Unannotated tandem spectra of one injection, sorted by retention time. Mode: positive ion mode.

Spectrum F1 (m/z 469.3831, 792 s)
469.382	100.0
467.275	9.3
466.529	12.2
443.492	10.7
443.216	10.3
425.155	9.3
422.262	9.5
399.043	9.5
359.008	9.3
339.179	21.1
331.244	11.6
329.189	9.5
322.233	11.2
306.119	10.9
301.225	10.3
298.173	10.3
296.322	10.5
287.166	9.9
287.132	9.5
273.180	10.5
267.214	13.1
265.005	10.1
241.073	9.1
230.043	9.9
223.098	10.5
223.054	9.7
215.253	9.9
206.171	10.9
187.008	12.8
181.948	10.5
177.003	9.5
170.991	9.1
157.012	9.7
156.107	9.0
145.009	9.3
105.071	13.7

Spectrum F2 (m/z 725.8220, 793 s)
725.825	100.0
706.478	6.5
687.425	10.8
686.439	13.2
685.491	11.3
685.422	21.5
679.446	7.9
641.942	9.4
641.424	7.9
621.415	8.2
563.372	18.4
525.844	11.1
525.357	8.0
496.321	11.2
474.304	6.6
467.325	7.0
467.293	10.5
448.288	6.6
447.294	19.6
439.282	6.3
438.285	15.6
410.278	6.4
409.768	9.2
409.262	12.9
408.252	6.6
390.253	7.9
389.247	13.9
373.226	13.9
351.726	6.5
351.245	10.1
331.217	6.7
313.713	7.9
273.188	7.1
175.128	7.2
117.091	7.6
116.074	7.1

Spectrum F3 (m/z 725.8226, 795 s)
725.824	100.0
721.112	3.7
720.583	4.4
686.426	6.3
685.428	10.2
679.455	7.3
670.445	3.4
622.429	4.1
621.409	3.4
606.333	3.7
583.888	3.2
563.358	3.6
561.354	4.7
554.373	5.4
505.331	5.2
496.318	5.6
488.336	3.2
467.802	3.5
467.311	5.3
449.313	3.1
447.283	4.8
438.280	11.3
429.269	3.2
409.265	3.2
390.248	6.5
373.230	5.0
373.151	3.2
313.194	5.4
247.823	3.3
233.173	7.0
228.811	3.3
186.120	5.5
175.136	3.9
157.103	5.5
117.088	4.7
108.087	3.2

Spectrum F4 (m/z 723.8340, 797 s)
699.458	41.8
686.434	35.6
685.432	73.6
679.452	42.7
621.410	46.4
612.910	32.6
612.402	41.4
583.389	33.9
563.370	43.1
561.351	35.2
555.374	38.5
525.855	39.3
525.352	35.2
505.337	41.4
468.312	38.5
467.807	39.3
467.296	34.7
447.291	36.4
438.808	36.0
438.286	100.0
409.765	52.7
409.260	45.6
389.242	69.9
380.741	34.3
373.220	35.2
371.735	43.5
371.237	44.8
342.723	32.6
331.209	42.7
322.200	38.5
313.698	36.4
313.187	41.0
186.126	52.3
117.089	94.1
101.097	32.2
99.082	38.5

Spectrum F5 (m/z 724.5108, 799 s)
722.282	37.2
685.431	88.8
641.436	42.3
632.436	57.2
622.422	41.9
621.409	61.4
612.893	57.7
603.416	40.9
583.890	46.5
583.383	100.0
563.372	62.3
554.368	48.4
525.341	41.9
524.332	38.1
506.324	40.0
505.343	47.0
496.324	72.6
467.810	83.7
467.304	68.8
447.289	97.7
438.781	90.2
438.286	88.8
409.776	82.3
409.261	60.9
389.245	44.7
342.219	67.9
331.205	77.7
327.225	45.1
313.196	43.3
244.157	40.9
233.169	39.5
186.121	53.0
135.956	40.0
117.090	74.9
115.073	40.5
81.070	38.6

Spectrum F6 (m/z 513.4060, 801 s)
513.408	100.0
509.958	6.2
469.368	12.2
436.255	6.8
418.317	6.7
387.078	6.5
379.808	6.5
364.804	7.9
346.235	6.8
345.200	7.6
332.994	6.5
330.944	7.1
327.232	12.0
303.239	7.2
302.137	6.8
291.025	6.4
284.263	7.9
283.248	6.5
257.260	6.4
256.256	15.2
255.053	7.4
251.082	8.6
239.123	7.7
228.228	7.1
217.074	6.5
214.251	7.2
213.015	6.4
201.023	10.3
181.948	8.9
167.061	6.4
161.055	6.3
152.993	8.1
149.133	6.2
146.910	7.1
140.068	7.3
98.033	9.3

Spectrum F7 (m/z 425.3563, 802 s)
425.357	100.0
377.058	8.4
363.174	7.8
359.221	14.6
337.185	8.0
275.095	9.0
261.098	8.2
247.048	8.4
239.112	7.6
235.094	8.7
227.054	8.3
212.031	8.7
199.973	9.4
198.999	12.8
198.100	7.6
197.058	7.6
195.066	10.7
187.006	9.6
184.985	7.4
181.051	7.4
179.045	9.2
174.986	24.6
173.002	8.0
170.998	8.8
169.027	11.8
165.022	7.6
164.994	10.7
158.996	9.5
157.022	8.8
153.020	12.7
133.998	10.6
129.992	8.6
126.966	13.2
117.962	9.0
100.968	12.2
52.960	7.5

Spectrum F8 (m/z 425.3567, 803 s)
425.356	100.0
423.248	9.5
376.263	9.3
344.226	9.8
323.183	9.3
311.178	11.8
296.134	9.1
293.199	9.3
289.141	9.1
287.169	10.8
281.098	10.1
271.104	9.1
261.101	9.3
239.059	10.8
223.060	9.9
203.022	9.1
201.020	9.5
199.028	20.4
199.000	14.3
196.127	11.3
193.002	10.6
189.005	12.1
187.000	15.1
180.982	9.8
176.987	9.9
174.991	9.9
174.017	10.1
172.990	24.0
171.032	11.4
170.995	19.2
168.000	9.6
167.034	13.8
162.980	9.3
157.012	11.9
145.018	10.4
116.976	9.0

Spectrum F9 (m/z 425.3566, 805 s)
425.356	100.0
397.223	12.4
396.236	13.0
343.189	17.4
317.186	12.4
313.146	13.5
306.109	12.6
289.139	12.2
281.198	14.3
280.122	13.0
235.083	15.4
229.038	12.2
213.074	13.9
213.037	16.9
201.164	11.6
200.001	14.1
186.976	15.4
181.050	14.3
176.986	13.0
175.004	18.8
174.985	13.3
173.004	13.0
170.995	46.5
167.038	14.4
165.045	12.2
160.992	14.3
158.997	17.4
155.033	11.6
155.003	23.4
152.994	17.1
146.978	12.0
145.018	11.6
142.993	12.4
116.984	14.8
115.959	12.2
97.010	15.6

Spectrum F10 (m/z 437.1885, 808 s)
437.191	100.0
435.328	11.2
394.351	12.5
393.250	8.1
389.158	11.2
380.230	8.4
351.181	8.7
335.159	8.7
331.172	16.8
329.099	8.9
325.207	15.2
321.153	11.9
313.163	16.6
309.229	8.7
303.118	14.0
302.216	8.7
301.208	8.4
301.173	8.6
269.078	10.2
255.060	9.9
233.073	8.4
227.099	10.5
223.083	8.1
210.042	9.6
205.053	9.7
203.051	8.6
202.047	9.7
184.942	8.4
173.999	7.9
170.999	8.1
165.114	11.0
158.963	12.2
155.001	8.7
145.013	8.7
140.066	7.7
107.085	9.1

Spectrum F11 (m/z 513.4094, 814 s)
513.409	100.0
493.913	7.5
475.312	4.9
472.945	5.3
444.820	5.1
439.858	7.1
426.796	5.2
412.305	5.1
379.207	6.9
364.789	4.8
357.206	5.7
344.222	5.7
343.222	24.6
333.128	5.6
328.235	5.6
327.220	5.2
321.235	7.0
299.195	7.1
284.262	6.8
283.261	28.4
283.037	5.1
273.189	5.9
272.129	5.7
260.135	5.2
257.262	9.1
256.260	6.3
255.066	5.6
246.071	5.3
235.095	6.3
233.076	11.2
213.011	5.1
201.023	5.1
177.046	4.8
136.072	5.4
106.084	7.5
88.077	8.0

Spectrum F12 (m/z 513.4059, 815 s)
513.407	100.0
489.224	8.7
481.120	9.6
469.984	9.9
441.276	8.6
399.114	8.9
398.197	10.4
381.304	9.7
381.223	8.7
379.780	8.2
373.228	8.6
349.033	8.9
343.218	22.6
336.791	8.2
331.950	8.4
327.226	9.1
321.242	9.6
313.093	9.2
284.264	10.4
283.262	9.4
277.215	11.2
258.285	8.2
256.261	14.3
235.092	9.6
234.085	9.1
213.005	8.6
191.101	9.4
185.026	9.1
184.977	11.4
177.112	9.2
177.045	9.9
152.031	8.2
151.032	10.0
151.015	9.1
146.913	12.0
99.091	10.4

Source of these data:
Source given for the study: environmental samples
Mass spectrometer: maXis
Preparation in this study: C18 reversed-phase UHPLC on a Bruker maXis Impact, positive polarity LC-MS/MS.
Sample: setting: cave; material: bacterial isolate
Title: Cave Bacteria Metabolic Profiling
